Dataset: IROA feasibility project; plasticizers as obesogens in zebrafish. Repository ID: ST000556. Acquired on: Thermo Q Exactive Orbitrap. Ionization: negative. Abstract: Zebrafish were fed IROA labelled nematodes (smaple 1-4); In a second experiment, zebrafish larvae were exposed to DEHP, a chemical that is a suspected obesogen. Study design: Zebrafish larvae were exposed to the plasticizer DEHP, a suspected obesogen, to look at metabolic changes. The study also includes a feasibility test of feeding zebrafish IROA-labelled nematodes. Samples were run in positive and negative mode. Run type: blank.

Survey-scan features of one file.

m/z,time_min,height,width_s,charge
90.999,10.52,1.4e4,7,-
113.036,10.53,8.0e3,10,-
178.842,10.53,6.3e3,3,-
329.233,10.54,1.3e4,3,1
217.063,10.55,6.4e3,3,-
173.118,10.56,1.6e4,3,-
236.018,10.57,1.1e4,6,-
153.007,10.57,1.1e4,7,-
228.994,10.57,6.5e3,7,-
122.036,10.58,5.8e3,1,-
310.164,10.58,8.8e3,2,-
92.025,10.59,3.0e4,4,-
144.943,10.59,6.2e3,4,-
83.036,10.60,1.4e4,62,-
439.247,10.60,2.4e4,3,1
210.040,10.61,3.8e4,3,1
446.907,10.61,1.7e4,200,-
93.008,10.62,2.4e4,26,-
90.999,10.62,1.2e4,3,-
98.024,10.63,7.6e3,15,-
510.880,10.63,6.6e3,1,-
112.989,10.64,2.0e4,2,-
169.087,10.64,2.8e4,3,-
267.086,10.65,9.8e3,3,-
125.097,10.65,6.6e3,3,-
113.036,10.67,7.9e3,7,-
198.894,10.67,7.2e3,10,-
130.041,10.67,8.9e3,19,-
92.025,10.68,2.9e4,1,-
78.958,10.69,1.0e4,7,-
116.928,10.69,6.1e3,2,-
624.867,10.70,6.4e3,3,-
90.998,10.70,1.3e4,2,-
141.092,10.70,1.0e4,3,-
145.051,10.71,6.1e3,2,-
92.025,10.74,2.9e4,4,-
112.989,10.75,2.4e4,8,-
227.129,10.75,1.4e4,2,-
115.015,10.75,6.5e3,2,-
240.928,10.76,7.4e3,8,-
225.150,10.77,2.4e4,3,-
136.910,10.78,9.3e3,4,-
514.895,10.79,1.4e4,157,-
223.098,10.79,7.7e3,3,-
137.024,10.79,7.3e3,7,-
116.928,10.80,6.1e3,8,-
420.907,10.81,6.4e3,5,-
91.026,10.82,9.8e3,88,-
296.890,10.82,6.4e3,5,-
128.010,10.84,5.9e3,4,-
198.894,10.84,6.3e3,5,-
169.087,10.85,1.3e4,3,-
92.025,10.86,3.2e4,8,-
308.917,10.86,6.5e3,9,-
128.975,10.89,3.6e4,2,-
112.999,10.89,3.3e4,6,-
154.974,10.89,6.5e3,3,-
145.051,10.90,6.9e3,1,-
84.990,10.90,1.3e4,21,-
489.105,10.91,1.4e4,2,1
431.229,10.91,8.7e3,2,-
92.025,10.92,3.0e4,3,-
187.134,10.92,7.3e3,2,-
582.882,10.93,1.0e4,29,-
309.170,10.94,1.3e4,2,-
588.897,10.94,7.5e3,4,-
78.958,10.95,9.3e3,7,-
114.019,10.95,6.0e3,5,-
90.999,10.95,1.5e4,15,-
136.051,10.96,6.4e3,3,-
93.008,10.96,2.6e4,29,-
465.208,10.96,1.4e4,2,-
459.192,10.96,7.3e3,2,-
387.192,10.96,6.3e3,2,-
365.210,10.97,1.5e4,2,-
119.036,10.97,9.3e3,2,-
450.279,10.98,5.9e3,4,-
207.102,11.00,8.9e3,2,-
229.144,11.01,4.3e4,2,1
251.127,11.01,5.9e3,2,-
243.947,11.02,8.0e3,3,-
112.999,11.03,3.3e4,5,-
128.975,11.03,1.7e4,2,-
198.894,11.04,6.8e3,1,-
650.864,11.06,6.3e3,3,-
152.035,11.07,9.1e3,3,-
439.247,11.08,2.2e4,4,-
441.244,11.08,7.2e3,1,-
459.192,11.08,6.4e3,2,-
465.207,11.08,1.1e4,2,-
387.192,11.08,7.1e3,2,-
365.210,11.09,1.5e4,2,1
78.958,11.09,1.0e4,8,-
650.872,11.09,5.9e3,4,-
403.270,11.09,1.5e4,4,1
96.960,11.10,2.3e4,108,-
133.025,11.10,6.5e3,2,-
578.868,11.10,6.2e3,2,-
115.015,11.11,6.1e3,3,-
180.079,11.12,1.7e4,4,-
90.999,11.12,1.6e4,10,-
488.895,11.12,5.9e3,2,-
179.071,11.12,2.3e4,3,-
215.165,11.12,1.5e4,3,-
92.025,11.12,3.3e4,12,-
247.058,11.12,7.4e3,3,-
130.984,11.15,6.1e3,2,-
504.866,11.15,6.1e3,4,-
275.037,11.16,1.1e4,3,-
240.059,11.17,4.4e4,3,-
223.028,11.17,2.8e4,3,-
285.065,11.17,2.0e4,2,-
91.026,11.17,9.1e3,85,-
241.055,11.17,2.7e4,3,-
297.992,11.19,9.8e3,5,-
281.003,11.20,2.3e4,6,-
197.021,11.20,1.9e4,7,-
89.024,11.20,1.6e4,120,-
197.991,11.20,8.9e3,5,-
92.025,11.21,3.6e4,5,1
305.061,11.21,5.9e3,2,-
237.074,11.21,4.1e4,3,1
125.097,11.21,3.2e4,3,-
134.036,11.21,6.5e3,11,-
211.134,11.22,1.5e4,3,-
192.928,11.22,7.0e3,2,-
117.020,11.22,6.0e3,1,-
112.989,11.23,2.1e4,3,-
130.041,11.23,9.4e3,13,-
92.025,11.23,3.3e4,2,-
243.946,11.24,7.4e3,7,-
146.923,11.25,8.4e3,2,-
114.019,11.27,6.1e3,8,-
100.961,11.27,1.2e4,41,-
227.129,11.29,3.9e4,2,1
92.025,11.29,3.6e4,3,-
199.098,11.29,1.5e4,5,-
457.245,11.29,6.3e3,2,-
136.051,11.30,6.1e3,3,-
219.893,11.30,8.9e3,2,-
488.895,11.31,6.5e3,6,-
187.134,11.32,1.2e4,3,-
112.998,11.32,3.0e4,4,-
296.890,11.32,7.0e3,16,-
237.113,11.32,6.8e3,2,-
188.951,11.33,2.5e4,4,-
112.989,11.33,2.0e4,4,-
190.948,11.33,1.5e4,4,-
436.877,11.34,9.1e3,3,-
229.144,11.35,7.4e3,2,-
172.941,11.36,6.3e3,3,-
290.198,11.36,6.2e3,4,-
185.118,11.37,7.8e3,2,-
92.025,11.38,3.7e4,6,-
152.035,11.39,1.3e4,5,-
82.971,11.39,1.3e4,46,-
624.868,11.39,6.1e3,6,-
308.917,11.40,8.3e3,17,-
329.233,11.40,2.7e4,3,1
90.999,11.41,1.4e4,8,-
221.082,11.42,1.2e4,2,-
176.843,11.42,6.4e3,11,-
88.988,11.42,7.8e3,2,-
112.989,11.45,1.9e4,3,-
315.180,11.45,1.3e4,2,-
198.894,11.45,7.6e3,2,-
157.012,11.47,6.9e3,5,-
92.025,11.47,3.4e4,2,-
155.108,11.48,1.0e4,3,-
248.980,11.50,3.0e4,6,-
294.985,11.50,1.3e4,6,-
207.102,11.51,6.4e3,3,-
92.025,11.52,3.9e4,3,-
112.989,11.52,1.9e4,6,-
183.102,11.52,6.4e3,2,-
243.160,11.52,4.6e4,2,1
265.142,11.52,6.1e3,2,-
98.024,11.53,7.2e3,10,-
211.134,11.54,1.1e4,2,-
221.118,11.55,8.3e3,2,-
112.999,11.55,3.4e4,5,-
331.248,11.56,1.2e4,3,-
107.036,11.56,7.4e3,2,-
188.933,11.58,7.0e3,7,-
92.025,11.59,3.6e4,7,-
88.987,11.59,8.1e3,3,-
141.067,11.59,6.6e3,1,-
219.893,11.60,8.3e3,4,-
114.019,11.61,5.9e3,3,-
90.999,11.61,1.5e4,7,-
82.971,11.61,1.1e4,13,-
93.008,11.62,2.3e4,46,-
249.964,11.62,6.6e3,2,-
251.092,11.64,2.3e4,2,-
78.958,11.65,9.1e3,34,-
143.036,11.65,6.9e3,11,-
207.102,11.65,1.0e4,3,-
253.145,11.66,1.3e4,3,-
252.099,11.66,6.5e3,2,-
237.113,11.67,1.3e4,2,-
365.210,11.67,1.0e4,4,-
397.222,11.67,4.9e4,4,1
465.207,11.67,1.4e4,3,-
84.990,11.68,1.1e4,12,-
92.025,11.68,3.8e4,2,-
172.941,11.68,6.2e3,7,-
223.134,11.69,1.7e4,2,1
90.999,11.69,1.6e4,6,-
119.025,11.69,8.1e3,16,-
128.010,11.69,6.0e3,1,-
90.981,11.69,1.0e4,420,-
504.866,11.70,6.3e3,7,-
331.249,11.71,1.8e4,3,-
420.907,11.71,7.2e3,6,-
92.025,11.72,3.4e4,3,-
82.971,11.72,1.1e4,13,-
92.928,11.74,1.1e4,50,-
198.936,11.75,6.0e3,1,-
92.025,11.76,3.8e4,2,-
88.987,11.77,6.9e3,1,-
311.185,11.78,4.3e4,3,1
219.893,11.78,9.2e3,4,-
215.165,11.78,6.4e3,2,-
193.087,11.79,3.0e4,3,-
91.030,11.79,1.1e4,46,-
94.980,11.80,1.2e4,136,-
859.265,11.81,8.4e3,1,-
488.896,11.81,7.6e3,2,-
253.181,11.81,1.3e4,2,-
255.062,11.82,7.2e3,2,-
436.877,11.82,6.9e3,3,-
313.166,11.82,1.7e4,2,-
325.202,11.82,1.6e4,2,-
113.016,11.82,8.6e3,300,-
94.925,11.83,8.3e3,3,-
88.988,11.84,7.6e3,1,-
237.150,11.84,9.0e3,3,-
212.979,11.84,5.8e3,2,-
236.142,11.85,7.6e3,2,-
488.895,11.85,7.1e3,2,-
287.223,11.85,6.2e3,2,-
92.025,11.86,3.6e4,8,-
207.139,11.87,3.1e4,3,1
91.029,11.87,1.0e4,4,-
201.992,11.88,3.0e4,3,-
160.976,11.89,6.2e3,3,-
277.180,11.89,5.8e3,2,-
259.876,11.89,5.8e3,5,-
291.160,11.89,7.1e3,2,-
90.999,11.89,1.5e4,13,-
203.988,11.89,9.7e3,3,-
331.248,11.90,1.8e4,3,1
307.156,11.91,1.4e4,3,-
118.041,11.92,8.3e3,5,-
91.030,11.94,1.3e4,11,-
305.081,11.94,1.1e4,3,-
556.881,11.94,6.4e3,12,-
117.019,11.94,1.5e4,3,-
82.971,11.95,1.2e4,7,-
218.986,11.95,1.1e4,3,-
504.866,11.96,6.8e3,3,-
368.976,11.97,3.7e4,3,1
90.999,11.99,1.6e4,14,-
325.166,12.00,7.0e3,2,-
219.893,12.00,6.9e3,4,-
84.990,12.01,1.1e4,16,-
82.971,12.01,1.0e4,6,-
183.103,12.01,9.8e3,3,-
92.025,12.01,3.4e4,4,-
168.989,12.01,7.3e3,4,-
257.176,12.02,2.0e4,2,-
377.159,12.02,1.1e4,3,-
136.910,12.02,9.1e3,9,-
412.966,12.02,3.2e4,3,-
253.145,12.02,7.1e3,3,-
401.292,12.03,6.6e3,2,-
411.324,12.04,1.1e4,2,-
145.051,12.05,6.5e3,2,-
88.988,12.08,6.2e3,2,-
107.036,12.08,6.1e3,1,-
279.160,12.08,1.5e4,3,-
166.051,12.09,6.6e3,4,-
84.990,12.10,9.9e3,5,-
78.958,12.10,9.1e3,6,-
211.134,12.10,8.7e3,2,-
177.092,12.11,1.6e4,3,-
220.146,12.11,1.4e4,3,-
92.025,12.12,3.5e4,7,-
236.141,12.12,3.1e4,3,-
221.154,12.12,3.0e4,2,1
429.151,12.12,2.4e4,2,1
378.155,12.12,9.2e3,2,-
497.139,12.12,7.5e3,2,-
92.007,12.12,5.0e4,37,-
236.106,12.12,4.2e4,3,1
329.152,12.12,1.7e4,3,1
351.134,12.12,1.4e4,3,-
423.133,12.12,8.3e3,2,-
118.041,12.12,7.0e3,6,-
192.928,12.12,6.9e3,1,-
273.207,12.13,1.6e4,3,1
431.221,12.13,8.6e3,3,-
172.941,12.13,6.6e3,2,-
128.010,12.13,6.0e3,2,-
395.243,12.13,2.7e4,2,1
93.008,12.14,2.3e4,28,-
89.024,12.14,1.4e4,22,-
82.971,12.15,1.1e4,15,-
326.903,12.15,7.6e3,4,-
112.998,12.16,2.8e4,3,-
169.123,12.17,1.3e4,3,-
345.148,12.17,5.9e3,2,-
445.147,12.18,6.0e3,2,-
377.159,12.18,2.7e4,2,1
92.928,12.18,1.2e4,22,-
355.177,12.18,7.6e3,2,-
178.842,12.18,7.7e3,17,-
110.036,12.18,5.9e3,2,-
219.893,12.19,7.0e3,5,-
435.296,12.19,6.4e3,1,-
117.020,12.21,6.9e3,2,-
168.989,12.22,8.3e3,4,-
346.974,12.22,3.4e4,3,1
307.156,12.22,1.4e4,3,1
497.945,12.23,8.8e3,2,-
92.025,12.23,3.0e4,4,-
243.196,12.23,1.9e4,2,-
480.955,12.23,1.3e4,3,-
90.999,12.25,1.3e4,8,-
91.030,12.25,1.1e4,4,-
435.296,12.27,1.5e4,2,-
436.877,12.28,8.2e3,11,-
376.903,12.28,6.0e3,4,-
75.008,12.28,7.6e3,11,-
287.222,12.29,1.0e4,2,-
294.179,12.29,6.9e3,3,-
355.177,12.31,1.2e4,2,1
345.148,12.31,6.4e3,2,-
112.989,12.32,2.1e4,3,-
117.020,12.32,6.4e3,6,-
343.213,12.33,7.6e3,2,-
209.154,12.33,6.8e3,2,-
219.893,12.34,6.1e3,3,-
112.999,12.35,3.1e4,4,-
425.267,12.35,1.6e4,3,1
92.928,12.35,1.1e4,8,-
307.156,12.35,8.3e3,3,-
646.859,12.35,6.0e3,8,-
143.036,12.36,5.8e3,3,-
90.999,12.37,1.4e4,7,-
309.170,12.38,4.3e4,5,1
172.868,12.38,6.7e3,2,-
92.007,12.38,4.9e4,13,-
219.893,12.38,6.2e3,2,-
128.975,12.41,2.5e4,1,-
119.036,12.41,1.1e4,3,-
83.036,12.41,1.3e4,60,-
277.180,12.42,2.1e4,2,1
82.971,12.42,9.2e3,7,-
287.223,12.43,1.2e4,2,-
92.928,12.43,1.2e4,19,-
112.998,12.44,2.8e4,3,-
335.052,12.44,7.4e3,1,-
364.877,12.45,6.5e3,5,-
488.895,12.46,7.3e3,6,-
394.890,12.47,9.0e3,28,-
114.019,12.47,6.0e3,3,-
198.894,12.47,7.1e3,1,-
84.990,12.48,1.2e4,52,-
109.041,12.49,9.9e3,1,-
98.024,12.49,6.3e3,2,-
144.943,12.49,6.1e3,7,-
271.191,12.50,1.7e4,2,-
333.135,12.51,1.2e4,3,-
377.159,12.51,1.2e4,3,-
101.981,12.51,6.2e3,5,-
568.839,12.52,6.2e3,2,-
297.152,12.52,1.4e4,9,-
315.254,12.53,1.1e4,2,-
219.893,12.53,6.6e3,3,-
82.971,12.54,1.1e4,22,-
436.877,12.54,6.0e3,7,-
90.999,12.56,1.3e4,9,-
219.893,12.59,6.5e3,4,-
375.102,12.60,7.8e3,5,-
307.115,12.61,4.4e4,3,1
324.106,12.61,1.8e4,3,-
195.139,12.61,1.4e4,3,-
240.911,12.61,6.1e3,9,-
88.004,12.62,7.3e3,15,-
94.980,12.62,1.1e4,9,-
92.025,12.64,2.7e4,6,-
90.999,12.65,1.2e4,4,-
171.139,12.65,2.5e4,3,1
283.866,12.66,7.0e3,3,-
317.070,12.66,6.2e3,3,-
301.097,12.66,1.5e4,3,-
207.139,12.66,8.9e3,3,-
500.853,12.66,6.7e3,2,-
256.116,12.66,6.3e3,3,-
